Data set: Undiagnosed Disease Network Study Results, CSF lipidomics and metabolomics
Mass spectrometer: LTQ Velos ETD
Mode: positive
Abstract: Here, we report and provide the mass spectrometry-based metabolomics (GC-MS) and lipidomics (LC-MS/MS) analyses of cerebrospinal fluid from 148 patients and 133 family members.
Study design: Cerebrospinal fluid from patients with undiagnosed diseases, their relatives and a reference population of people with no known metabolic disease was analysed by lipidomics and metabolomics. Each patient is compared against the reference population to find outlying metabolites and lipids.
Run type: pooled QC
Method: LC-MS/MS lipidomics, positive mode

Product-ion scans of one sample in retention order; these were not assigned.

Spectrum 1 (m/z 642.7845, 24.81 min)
strong (>30%): 267.210
medium (5-30%): 137.125 138.146 151.189 249.296 268.241

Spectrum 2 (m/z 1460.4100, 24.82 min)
strong (>30%): 430.163 1249.128 1336.852 1353.075 1409.860 1410.734 1411.337 1424.649 1425.268
medium (5-30%): 342.057 358.107 429.110 1335.382 1352.332

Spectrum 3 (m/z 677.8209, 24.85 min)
strong (>30%): 341.397 642.815 660.855
medium (5-30%): 659.703 661.532
weak (<5%): 342.397

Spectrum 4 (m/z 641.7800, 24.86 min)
strong (>30%): 267.260
medium (5-30%): 137.134 151.137 249.289 323.397 326.355

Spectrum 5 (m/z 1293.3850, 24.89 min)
strong (>30%): 324.975 340.984 342.073 355.079 356.109 371.109 372.193 429.053 430.019 431.202 445.155 446.123 1277.071
medium (5-30%): 281.091

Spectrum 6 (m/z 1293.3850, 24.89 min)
strong (>30%): 341.119 355.100 371.038 372.032 429.091 430.085 445.094 446.172
medium (5-30%): 281.121 342.052 356.138 503.039 519.129 1277.101

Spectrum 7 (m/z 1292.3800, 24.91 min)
strong (>30%): 341.057 355.035 371.045 429.056 445.076
medium (5-30%): 281.131 324.958 327.034 503.109 519.145 1202.393 1273.951 1274.762 1276.184

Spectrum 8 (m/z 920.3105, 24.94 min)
strong (>30%): 149.045 207.033 221.085 225.043 281.052
medium (5-30%): 147.066 239.095 295.104 299.062 355.071 369.123
weak (<5%): 209.012 341.019

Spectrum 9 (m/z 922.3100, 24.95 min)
strong (>30%): 149.045 207.033 221.085 225.043 281.051
medium (5-30%): 147.066 222.085 223.081 226.043 239.095 282.051 283.049 295.103 299.062

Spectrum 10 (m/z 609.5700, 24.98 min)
strong (>30%): 267.298 268.270
medium (5-30%): 137.130 138.166 151.182 152.169 165.209 179.210 249.249 250.274 269.269
weak (<5%): 324.314 325.302

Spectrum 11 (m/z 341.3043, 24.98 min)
strong (>30%): 95.055 97.078 267.211 285.236
medium (5-30%): 83.098 109.067 111.040 123.081 125.020 137.118 165.125 249.242
weak (<5%): 265.328

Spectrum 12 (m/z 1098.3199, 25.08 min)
strong (>30%): 1039.838 1054.477 1074.876 1076.013 1087.599
medium (5-30%): 281.231 747.386 1038.299 1051.905 1053.578 1059.457 1068.632 1071.659 1079.777

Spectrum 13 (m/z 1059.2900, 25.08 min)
strong (>30%): 281.033 282.090 283.074 355.056 356.087 357.076 358.059 431.089 432.090 505.167 506.102 1042.062
medium (5-30%): 359.072 430.112

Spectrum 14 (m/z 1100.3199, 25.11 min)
strong (>30%): 1040.765 1064.120 1074.934 1075.888
medium (5-30%): 916.909 917.932 984.324 1041.808 1056.544 1062.676 1064.938 1068.776 1083.013 1084.489

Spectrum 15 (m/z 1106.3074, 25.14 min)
strong (>30%): 761.528 762.685 1074.842 1075.834
medium (5-30%): 969.963 1022.794 1049.335 1060.899 1070.815 1071.557 1072.592 1076.889 1088.785 1093.637

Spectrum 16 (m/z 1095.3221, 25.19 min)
strong (>30%): 1054.864 1074.972 1075.963 1078.664 1079.619
medium (5-30%): 649.674 947.046 951.899 1039.221 1041.788 1051.935 1055.627 1061.719 1083.715

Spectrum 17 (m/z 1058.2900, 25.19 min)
strong (>30%): 281.041 281.971 283.108 355.178 356.141 357.104 358.111 359.194 430.202 431.164 505.222 506.279 507.211 1040.786

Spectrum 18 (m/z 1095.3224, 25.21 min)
strong (>30%): 1066.499 1075.959 1076.723 1077.735 1078.758
medium (5-30%): 731.635 928.640 962.884 1008.259 1036.912 1040.798 1049.039 1060.342 1069.543

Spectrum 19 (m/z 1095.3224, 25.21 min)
strong (>30%): 135.867 169.103 338.126 370.127 387.335 470.723 541.075 575.403 589.657 672.991 808.910 1040.254 1077.708 1088.263

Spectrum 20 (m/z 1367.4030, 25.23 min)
strong (>30%): 324.964 341.040 355.052 371.153 372.110 373.104 429.117 431.057 445.091
medium (5-30%): 356.163 356.960 430.073 446.241 593.293

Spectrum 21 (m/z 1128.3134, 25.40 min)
strong (>30%): 147.066 149.045 221.084 225.043 281.051 341.018 342.018 355.070 359.029
medium (5-30%): 266.999 282.052 285.009 299.062 356.070

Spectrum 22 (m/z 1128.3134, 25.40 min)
strong (>30%): 147.066 149.045 207.033 221.084 225.043 266.999 281.051 299.061 341.018 355.070 359.029
medium (5-30%): 285.009 400.986 415.038

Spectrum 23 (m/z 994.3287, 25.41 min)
strong (>30%): 149.045 207.033 221.085 225.043 281.051
medium (5-30%): 147.066 209.012 239.095 295.103 299.062 355.070 369.122
weak (<5%): 341.018

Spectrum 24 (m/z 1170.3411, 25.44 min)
strong (>30%): 775.426 966.994 1071.851 1113.984 1115.677 1130.401 1141.219 1152.909

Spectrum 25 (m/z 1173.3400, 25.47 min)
strong (>30%): 734.345 913.887 920.542 921.609 1047.934 1085.495 1127.619 1134.787 1154.875 1155.908 1159.380
medium (5-30%): 942.170 950.768 1112.692

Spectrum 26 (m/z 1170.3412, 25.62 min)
strong (>30%): 1113.880 1114.914 1152.787
medium (5-30%): 525.296 906.859 914.040 1029.801 1057.894 1085.781 1111.976 1134.795 1135.578 1151.788 1156.865

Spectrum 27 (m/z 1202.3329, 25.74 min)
strong (>30%): 147.066 149.045 221.084 225.043 281.051 282.051 299.062 341.018 342.018 355.070 359.029
medium (5-30%): 207.032 285.010 356.072

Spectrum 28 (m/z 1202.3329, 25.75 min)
strong (>30%): 147.066 149.045 207.032 221.085 225.043 266.999 281.051 299.062 341.018 355.070 359.028
medium (5-30%): 285.010 400.986 415.038

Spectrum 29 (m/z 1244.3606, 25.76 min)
strong (>30%): 911.903 1209.219 1227.066 1228.060
medium (5-30%): 989.023 1031.830 1129.190 1185.052 1192.712 1197.483 1204.539 1206.581 1212.734 1235.557

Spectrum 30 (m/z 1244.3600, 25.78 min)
strong (>30%): 1150.697 1190.841 1226.038 1226.981
medium (5-30%): 639.477 801.406 1112.159 1210.891

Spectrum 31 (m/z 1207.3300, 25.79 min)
strong (>30%): 1207.321
medium (5-30%): 281.044 283.007 355.060 356.047 357.043 429.067 430.075 431.092 432.079 504.087 505.110 506.091 1190.289

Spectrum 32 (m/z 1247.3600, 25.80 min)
strong (>30%): 428.997 1187.818 1189.806 1195.912 1207.924 1209.876 1211.964 1223.653 1227.975 1229.034 1229.808 1230.945
medium (5-30%): 1217.168

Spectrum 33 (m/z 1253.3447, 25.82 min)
strong (>30%): 1195.875 1206.981 1208.076 1210.903 1214.915 1235.997 1237.134
medium (5-30%): 968.566 1036.763 1099.997 1198.809 1201.951 1204.844 1210.267

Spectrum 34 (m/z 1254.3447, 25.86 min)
strong (>30%): 1036.956 1037.911
medium (5-30%): 819.711 873.734 1009.893 1038.808 1207.756 1209.985 1213.880 1220.547 1224.013 1227.993 1237.803 1238.783

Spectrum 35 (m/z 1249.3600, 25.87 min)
strong (>30%): 953.175 1160.726 1191.173 1193.705 1212.856 1226.113 1231.063 1231.771
medium (5-30%): 997.239 1060.638 1131.630 1195.175 1213.703 1225.001

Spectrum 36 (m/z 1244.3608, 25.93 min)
strong (>30%): 1201.966 1226.785 1227.918
medium (5-30%): 895.859 925.600 977.252 1111.776 1187.428 1198.926 1206.192 1207.222 1207.937 1208.858 1234.362

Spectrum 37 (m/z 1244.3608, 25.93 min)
strong (>30%): 1208.344 1225.819 1226.768
medium (5-30%): 990.665 1059.839 1156.131 1184.090 1186.799 1187.547 1199.928 1206.383 1212.819 1215.799 1227.472

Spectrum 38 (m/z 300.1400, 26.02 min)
strong (>30%): 245.223 282.262 283.333
medium (5-30%): 111.041 173.023 223.199 232.211 240.142 254.188 264.298

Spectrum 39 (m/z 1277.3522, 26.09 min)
strong (>30%): 147.066 149.045 207.033 221.084 225.043 281.051 282.052 299.061 341.018 355.070 359.028
medium (5-30%): 266.999 285.009 415.038

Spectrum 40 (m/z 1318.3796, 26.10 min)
strong (>30%): 1200.936 1257.821 1262.847 1267.890 1269.068 1269.795 1279.458 1302.622
medium (5-30%): 1306.329

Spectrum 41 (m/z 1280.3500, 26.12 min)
strong (>30%): 281.016 340.974 343.086 355.074 356.095 357.059 429.113 430.084 431.051 504.180
medium (5-30%): 283.065 342.042 503.156 505.102

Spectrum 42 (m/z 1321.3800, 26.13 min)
strong (>30%): 906.767 964.615 1043.823 1092.151 1260.083 1262.154 1264.793 1267.891 1285.138 1304.078
medium (5-30%): 1065.045 1176.063 1265.481 1308.483

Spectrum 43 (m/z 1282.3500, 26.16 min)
strong (>30%): 280.970 282.981 342.917 355.006 356.051 356.993 357.970 429.050 431.043 432.017 433.054 505.039 505.979 1265.154

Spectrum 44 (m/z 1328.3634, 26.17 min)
strong (>30%): 1303.786 1310.959
medium (5-30%): 1033.640 1265.589 1268.934 1269.825 1271.878 1276.797 1286.315 1293.074 1293.891 1306.058 1311.949 1320.396

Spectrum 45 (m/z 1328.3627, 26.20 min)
strong (>30%): 1226.855 1246.855 1266.767 1268.133 1268.995 1273.023 1291.199 1302.786 1308.563 1309.771 1310.727
medium (5-30%): 1278.947 1280.921 1292.478

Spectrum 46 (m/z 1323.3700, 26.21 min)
strong (>30%): 281.831 989.881 1101.018 1155.716 1235.125 1262.919 1263.920 1268.947 1271.539 1285.112 1286.995 1294.043 1305.004 1305.865

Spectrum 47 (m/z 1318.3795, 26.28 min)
strong (>30%): 1258.486 1264.409 1283.012 1301.091 1301.972 1303.139
medium (5-30%): 764.609 1110.749 1262.053 1263.045 1266.217 1268.859 1274.716 1310.058

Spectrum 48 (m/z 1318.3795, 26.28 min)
strong (>30%): 1282.267 1300.029 1300.893
medium (5-30%): 1089.590 1177.455 1186.462 1198.692 1218.281 1227.146 1261.059 1281.653 1289.946 1296.712 1308.870

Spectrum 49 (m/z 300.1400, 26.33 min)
strong (>30%): 213.169 232.268 245.145 282.224 283.230
medium (5-30%): 93.066 128.110 153.137 163.200 240.211 241.275 268.214 273.156

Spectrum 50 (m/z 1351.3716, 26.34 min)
strong (>30%): 147.066 149.045 207.032 221.084 225.043 266.999 281.051 299.062 341.018 355.070
medium (5-30%): 282.052 285.010 342.019 359.029

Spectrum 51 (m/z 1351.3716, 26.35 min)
strong (>30%): 147.066 149.045 207.032 221.084 225.043 266.999 281.051 299.062 341.018 355.070 359.028
medium (5-30%): 285.010 342.018 400.984

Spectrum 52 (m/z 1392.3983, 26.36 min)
strong (>30%): 604.744 1196.145 1260.722 1327.903 1352.644 1354.664 1356.804 1357.789 1375.137 1375.936
medium (5-30%): 1068.424 1149.644 1332.900 1364.623

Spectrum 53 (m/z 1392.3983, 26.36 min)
strong (>30%): 1043.990 1258.693 1374.108 1375.123
medium (5-30%): 518.699 886.903 1034.434 1225.082 1297.276 1315.788 1326.849 1331.944 1335.946 1377.279

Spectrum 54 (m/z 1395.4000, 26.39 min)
strong (>30%): 725.330 1075.936 1143.876 1285.087 1329.201 1334.049 1336.251 1336.871 1337.555 1362.406 1374.468 1377.895
medium (5-30%): 1045.497 1365.386

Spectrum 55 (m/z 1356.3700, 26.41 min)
strong (>30%): 1356.379
medium (5-30%): 355.166 356.083 357.155 429.096 430.099 431.085 432.055
weak (<5%): 281.015 341.095 342.961 358.012 433.158 505.257

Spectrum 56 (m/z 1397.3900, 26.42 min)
strong (>30%): 1146.113 1296.450 1337.450 1340.029 1350.851 1355.526 1379.858
medium (5-30%): 1042.620 1220.951 1341.309 1344.441 1362.282 1378.774 1387.246

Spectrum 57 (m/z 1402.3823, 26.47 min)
strong (>30%): 1044.022 1055.288 1057.960 1217.840 1266.146 1271.807 1338.092 1343.048 1343.821 1344.896 1358.763 1367.880 1385.166 1385.848

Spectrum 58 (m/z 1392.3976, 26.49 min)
strong (>30%): 1100.520 1251.375 1336.319 1346.544 1350.115 1350.868 1359.133 1375.964
medium (5-30%): 1043.694 1332.849 1333.845 1353.117 1361.023 1366.798

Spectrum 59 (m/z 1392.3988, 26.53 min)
strong (>30%): 1226.060 1327.203 1331.748 1332.986 1333.820 1364.661 1373.445 1375.296
medium (5-30%): 677.701 1314.977 1344.389 1345.272 1363.309 1375.985

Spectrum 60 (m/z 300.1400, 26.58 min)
strong (>30%): 283.264
medium (5-30%): 109.032 168.103 201.104 240.173 245.159 257.136 258.251 264.156
weak (<5%): 199.108 232.101

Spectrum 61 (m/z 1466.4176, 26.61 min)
strong (>30%): 602.283 1406.449 1423.250 1449.067 1450.016
medium (5-30%): 392.164 926.441 1235.769 1389.986 1412.314 1419.542 1429.262 1452.977 1459.767

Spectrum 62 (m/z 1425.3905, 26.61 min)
strong (>30%): 147.066 149.045 207.032 221.085 225.043 266.999 281.051 299.062 341.018 355.070 359.029
medium (5-30%): 285.009 342.018 400.985

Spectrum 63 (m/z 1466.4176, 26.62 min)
strong (>30%): 1406.505 1419.991 1436.053 1446.929 1448.821 1450.395
medium (5-30%): 818.307 1025.054 1132.208 1151.837 1330.304 1405.062 1447.866 1453.475

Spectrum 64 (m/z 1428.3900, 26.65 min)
strong (>30%): 341.017 355.051 356.028 357.096 429.068 430.022 431.045 504.059 505.093
medium (5-30%): 326.969 342.045 342.956 432.038 503.061

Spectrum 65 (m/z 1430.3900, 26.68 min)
strong (>30%): 132.846 147.065 149.044 221.084 222.085 223.080 225.043 281.053 341.018 343.016 359.026 600.362 707.355 1353.662

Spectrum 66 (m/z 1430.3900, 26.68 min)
strong (>30%): 340.898 343.010 355.097 356.056 357.090 358.113 429.108 430.062 431.124 432.029 433.073 505.085 506.137
medium (5-30%): 342.040

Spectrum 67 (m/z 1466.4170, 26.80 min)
strong (>30%): 1407.345 1436.966 1447.620 1448.800 1450.099
medium (5-30%): 1061.215 1346.966 1405.448 1410.631 1419.970 1423.217 1424.108 1428.187 1450.888

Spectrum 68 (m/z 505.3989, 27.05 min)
strong (>30%): 252.999 281.017 282.100 283.090 417.079 487.459 488.412 496.961
medium (5-30%): 221.084 267.056 269.037 445.321 447.233 463.246

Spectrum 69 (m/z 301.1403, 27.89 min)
strong (>30%): 240.294 301.145
medium (5-30%): 245.076 283.176
weak (<5%): 187.088 216.235 217.248 265.123 284.249

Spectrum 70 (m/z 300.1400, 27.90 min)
strong (>30%): 240.040 245.103 283.230
medium (5-30%): 109.100 151.100 170.948 176.039 225.147 241.204 254.856 258.125 265.192 270.191 281.204

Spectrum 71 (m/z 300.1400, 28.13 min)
strong (>30%): 282.304
medium (5-30%): 81.056 149.131 188.181 190.240 199.240 230.155 243.197 272.247 283.246
weak (<5%): 91.053 159.842 178.137 256.110

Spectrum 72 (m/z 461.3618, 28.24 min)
strong (>30%): 85.114 99.074 141.073 155.106 289.066 303.027 307.132 321.230
medium (5-30%): 83.094 113.085 149.047 443.280
weak (<5%): 401.307

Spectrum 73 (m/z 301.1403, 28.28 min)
strong (>30%): 240.281 301.136
medium (5-30%): 171.154 189.182 241.223 245.199 282.006 283.236
weak (<5%): 106.101 123.052 128.153 217.067 259.021 284.280

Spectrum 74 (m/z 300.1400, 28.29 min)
strong (>30%): 112.115 172.007 202.218 240.161 244.254 266.196 282.280 283.240
medium (5-30%): 125.063 168.025 199.029 229.177 245.050 270.992

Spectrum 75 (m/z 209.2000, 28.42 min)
strong (>30%): 149.003 167.049 191.037
medium (5-30%): 139.119 182.222

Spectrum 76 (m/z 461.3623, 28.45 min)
strong (>30%): 85.106 99.129 141.120 155.125 289.080 303.127 307.126
medium (5-30%): 149.046 321.177 401.214 443.435
weak (<5%): 301.818

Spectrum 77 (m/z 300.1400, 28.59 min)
strong (>30%): 282.307 283.275
medium (5-30%): 152.170 189.132 194.134 201.095 227.160 240.203 241.275 245.106 254.224 255.070 263.006 284.145

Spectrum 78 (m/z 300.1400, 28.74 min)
strong (>30%): 282.175 283.220
medium (5-30%): 83.106 95.134 123.138 123.949 170.953 212.104 243.185 244.300 245.063
weak (<5%): 93.018 139.166 182.105

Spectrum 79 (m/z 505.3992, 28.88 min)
strong (>30%): 487.366 488.259 496.899
medium (5-30%): 253.049 268.956 358.749 445.191 446.396 447.374 448.324 459.270 461.524 463.095 469.464

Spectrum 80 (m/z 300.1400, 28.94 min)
strong (>30%): 300.138
medium (5-30%): 229.245 239.230 240.165 245.211 282.294 283.138
weak (<5%): 146.121 149.108 168.172 176.143 200.119 258.060 265.109

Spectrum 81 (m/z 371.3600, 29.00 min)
strong (>30%): 147.111 161.128 204.193 216.182 230.193 243.196 244.240 245.217 258.217 259.223 260.255 274.271 288.281 371.359

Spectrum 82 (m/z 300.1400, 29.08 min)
strong (>30%): 95.110 145.083 190.146 204.048 229.200 239.268 240.157 244.227 282.206 283.265
medium (5-30%): 125.117 136.125 137.085 281.189

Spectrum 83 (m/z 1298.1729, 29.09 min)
strong (>30%): 1278.962 1280.940
medium (5-30%): 1046.078 1238.064 1249.053 1262.859 1267.010 1268.257 1280.027 1281.913

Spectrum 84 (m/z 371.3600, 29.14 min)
strong (>30%): 135.067 149.057 162.159 190.156 204.241 234.230 244.189 245.200 258.188 259.263 260.223 261.199 274.332 289.251

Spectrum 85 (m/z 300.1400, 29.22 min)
strong (>30%): 171.058 210.174 224.139 240.247 245.139 254.100
medium (5-30%): 160.983 168.099 181.975 243.205 258.256 283.350

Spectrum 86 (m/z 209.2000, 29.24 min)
strong (>30%): 148.982 166.935 190.968
medium (5-30%): 100.138 139.145

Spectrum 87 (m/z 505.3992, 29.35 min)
strong (>30%): 253.026 445.250 446.732 469.341 487.448 488.344 497.089
medium (5-30%): 283.024 321.188 387.120 447.428 462.203 463.296 489.111

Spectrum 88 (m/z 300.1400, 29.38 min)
strong (>30%): 245.132 282.254 283.268
medium (5-30%): 126.914 174.182 206.082 240.178 241.954

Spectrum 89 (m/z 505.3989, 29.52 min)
strong (>30%): 253.097 447.184 469.251 487.284 488.325 496.837
medium (5-30%): 269.141 283.167 387.118 429.438 445.064 461.495 463.479 470.199

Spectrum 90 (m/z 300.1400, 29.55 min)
strong (>30%): 232.169 282.251 283.240
medium (5-30%): 226.816 240.160 240.932 241.908 254.142

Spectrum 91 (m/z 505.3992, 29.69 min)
strong (>30%): 253.016 387.090 445.234 447.211 486.696 487.400 488.332 496.854
medium (5-30%): 268.906 389.153 417.347 448.171 469.247 497.483
